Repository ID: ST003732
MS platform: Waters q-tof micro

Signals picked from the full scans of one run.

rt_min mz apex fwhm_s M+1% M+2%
5.18 808.592 6.1e3 3 62 -
5.18 818.570 4.5e3 4 - -
5.18 639.494 3.9e3 3 45 -
5.18 361.273 3.3e3 2 - -
5.18 655.463 2.2e3 1 - -
5.18 877.593 1.4e3 2 62 -
5.18 665.507 4.5e3 4 42 -
5.18 655.567 2.2e3 4 51 -
5.18 809.577 1.9e3 2 - -
5.20 633.582 1.9e3 3 - -
5.20 851.575 1.5e3 3 54 -
5.20 709.528 1.3e3 2 - -
5.20 797.661 4.1e3 2 - -
5.20 681.486 2.7e3 4 - -
5.20 837.647 1.3e3 3 - -
5.21 828.635 3.8e3 5 - -
5.21 338.340 1.9e3 8 - -
5.21 587.538 1.9e3 5 45 -
5.21 523.473 9.6e3 3 36 8
5.21 820.621 9.5e3 3 52 -
5.21 591.534 8.2e3 3 47 -
5.21 558.510 5.0e3 3 31 -
5.21 390.276 3.6e3 4 27 -
5.21 698.511 3.2e3 3 39 -
5.21 756.556 2.7e3 2 - -
5.21 751.542 2.6e3 5 - -
5.21 843.594 1.5e3 4 - -
5.21 563.465 9.2e3 2 35 -
5.21 462.298 4.6e3 3 28 -
5.21 735.568 4.3e3 4 - -
5.21 745.583 2.6e3 2 - -
5.22 811.640 1.0e4 2 - -
5.22 561.525 1.0e4 3 43 -
5.22 285.243 9.4e3 3 20 -
5.22 364.262 7.4e3 3 24 -
5.22 848.636 4.7e3 1 - -
5.22 579.438 3.0e3 2 - -
5.22 746.505 2.9e3 4 50 -
5.22 436.284 2.1e3 2 - -
5.22 846.604 5.3e3 3 49 41
5.22 745.555 4.2e3 2 - -
5.22 848.621 2.8e3 2 - -
5.22 808.567 1.8e3 1 - -
5.22 874.637 1.5e3 1 - -
5.22 848.664 3.7e3 1 - -
5.22 740.498 2.7e3 1 56 -
5.22 838.552 2.3e3 5 58 -
5.22 765.611 2.0e3 1 - -
5.22 721.506 1.8e3 5 - -
5.23 852.647 9.7e3 4 54 -
5.23 567.499 7.7e3 3 41 -
5.23 664.457 6.3e3 8 - -
5.23 149.024 2.8e3 4 - -
5.23 1181.989 2.6e3 3 95 44
5.23 793.552 1.8e3 2 - -
5.23 1155.973 3.8e3 2 93 32
5.23 850.642 1.7e3 3 - -
5.23 832.622 1.5e3 3 52 -
5.23 718.569 1.5e3 1 - -
5.24 524.541 6.6e3 2 36 -
5.24 792.569 6.4e3 3 - -
5.24 1182.983 2.6e3 2 45 -
5.24 593.513 5.8e3 3 47 -
5.24 750.541 4.5e3 6 - -
5.24 638.570 2.6e3 2 - -
5.24 802.591 1.9e3 1 - -
5.24 813.545 1.4e3 3 - -
5.24 708.512 2.7e3 4 - -
5.25 848.650 8.7e3 2 53 -
5.25 787.597 2.6e3 3 - -
5.25 817.628 2.5e3 1 - -
5.25 834.573 1.8e3 2 - -
5.25 806.603 1.7e3 2 - -
5.25 665.455 1.4e3 2 - -
5.25 825.653 3.2e3 3 - -
5.25 887.627 2.2e3 2 - -
5.25 757.589 2.0e3 3 - -
5.25 727.553 1.4e3 2 - -
5.25 802.566 2.3e3 3 - -
5.25 844.617 1.9e3 2 - -
5.25 912.650 1.6e3 2 - -
5.26 776.555 4.5e3 2 53 -
5.26 886.628 3.5e3 2 49 32
5.26 904.602 3.4e3 2 44 -
5.26 102.128 1.7e3 5 - -
5.26 854.583 1.5e3 3 46 -
5.26 705.560 9.9e3 6 - -
5.26 820.585 9.1e3 3 41 -
5.26 853.587 3.1e3 5 48 22
5.26 825.664 3.2e3 4 - -
5.26 872.695 1.9e3 2 - -
5.26 892.676 1.6e3 3 - -
5.27 878.587 9.8e3 3 43 13
5.27 808.624 2.9e3 2 - -
5.27 842.585 2.4e3 4 - -
5.27 731.573 2.3e3 6 - -
5.27 844.593 1.9e3 3 56 -
5.27 846.667 5.2e3 3 49 53
5.27 840.571 4.2e3 5 - -
5.27 706.570 3.2e3 3 - -
5.27 807.632 2.4e3 2 - -
5.27 563.539 1.7e3 5 - -
5.27 793.598 1.6e3 3 - -
5.27 811.093 1.4e3 2 56 -
5.27 829.576 1.4e3 10 67 -
5.28 678.543 7.0e3 2 36 15
5.28 788.680 5.7e3 5 - -
5.28 916.677 1.9e3 2 48 -
5.28 841.565 1.8e3 3 - -
5.28 834.539 1.8e3 2 79 -
5.28 793.636 1.7e3 3 - -
5.29 781.581 1.9e3 1 - -
5.29 759.603 4.1e3 2 - -
5.29 789.894 1.9e3 2 - -
5.29 576.512 1.6e3 1 - -
5.29 820.632 1.6e3 1 - -
5.30 804.595 4.7e3 2 59 24
5.30 637.554 1.6e3 2 - -
5.30 730.569 3.6e3 3 - -
5.30 788.474 2.1e3 2 - -
5.30 807.645 1.4e3 1 - -
5.30 800.561 7.2e3 3 60 -
5.30 733.568 3.0e3 2 - -
5.30 554.549 2.7e3 2 50 -
5.30 820.648 1.8e3 2 44 -
5.31 732.582 6.0e3 3 - -
5.31 763.520 1.7e3 3 - -
5.31 612.548 1.6e3 1 - -
5.31 827.635 5.6e3 4 - -
5.31 763.114 2.0e3 2 - -
5.31 619.530 1.7e3 3 - -
5.31 337.275 4.3e3 4 17 -
5.31 758.568 4.0e3 3 41 -
5.31 818.643 2.7e3 11 - -
5.31 576.505 1.6e3 3 - -
5.31 638.560 1.4e3 1 - -
5.32 184.074 1.1e4 6 - -
5.32 766.604 1.0e4 3 - -
5.32 679.430 3.8e3 3 66 -
5.32 1178.384 2.3e3 2 136 -
5.32 781.586 2.0e3 3 - -
5.32 801.553 1.9e3 2 - -
5.32 834.660 1.6e3 1 - -
5.32 593.518 1.4e3 1 - -
5.32 636.556 7.6e3 4 - -
5.32 794.587 2.9e3 2 49 -
5.32 740.558 1.4e3 2 - -
5.32 1191.394 3.1e3 5 151 -
5.32 841.577 1.6e3 4 86 -
5.33 789.444 2.6e3 3 119 -
5.33 773.567 2.2e3 1 - -
5.33 601.514 2.2e3 3 52 -
5.33 789.927 1.5e3 2 - -
5.34 789.288 9.9e3 2 23 -
5.34 629.551 7.0e3 2 43 -
5.34 385.278 2.2e3 2 - -
5.34 790.082 1.9e3 2 - -
5.34 789.939 1.3e3 4 - -
5.34 789.885 2.6e3 2 - -
5.34 811.099 2.1e3 3 - -
5.34 790.462 1.9e3 1 - -
5.34 808.091 1.8e3 2 89 -
5.34 789.372 1.4e3 4 - -
5.35 792.555 1.1e4 3 45 -
5.35 847.659 5.6e3 2 49 -
5.35 789.532 2.3e3 6 - -
5.35 807.600 2.2e3 2 - -
5.35 756.573 2.3e3 2 - -
5.35 776.544 1.4e3 2 - -
5.35 703.542 1.6e3 2 - -
5.37 846.647 1.0e4 3 - -
5.37 781.612 7.6e3 2 - -
5.37 833.650 7.5e3 6 - -
5.37 850.669 2.4e3 2 - -
5.37 814.534 1.6e3 5 - -
5.37 768.586 2.6e3 2 - -
5.37 838.552 2.4e3 4 - -
5.38 852.584 9.3e3 4 54 -
5.38 818.560 1.9e3 1 - -
5.38 860.597 1.5e3 2 - -
5.38 848.620 6.6e3 3 70 -
5.38 807.634 6.4e3 3 61 -
5.38 757.588 4.7e3 4 - -
5.38 843.657 2.9e3 4 53 -
5.38 880.599 2.3e3 4 37 -
5.38 850.605 1.7e3 2 - -
5.38 875.667 1.6e3 2 - -
5.38 872.667 1.6e3 4 - -
5.39 834.652 4.5e3 5 - -
5.39 728.557 4.4e3 3 - -
5.39 904.601 4.4e3 4 64 -
5.39 696.651 2.9e3 2 - -
5.39 916.677 2.6e3 3 52 -
5.39 872.709 1.5e3 2 - -
5.39 758.579 5.2e3 3 - -
5.39 730.573 4.5e3 5 - -
5.39 737.614 1.8e3 1 43 -
5.39 874.691 1.6e3 2 - -
5.39 845.643 1.5e3 2 - -
5.39 894.560 1.4e3 4 - -
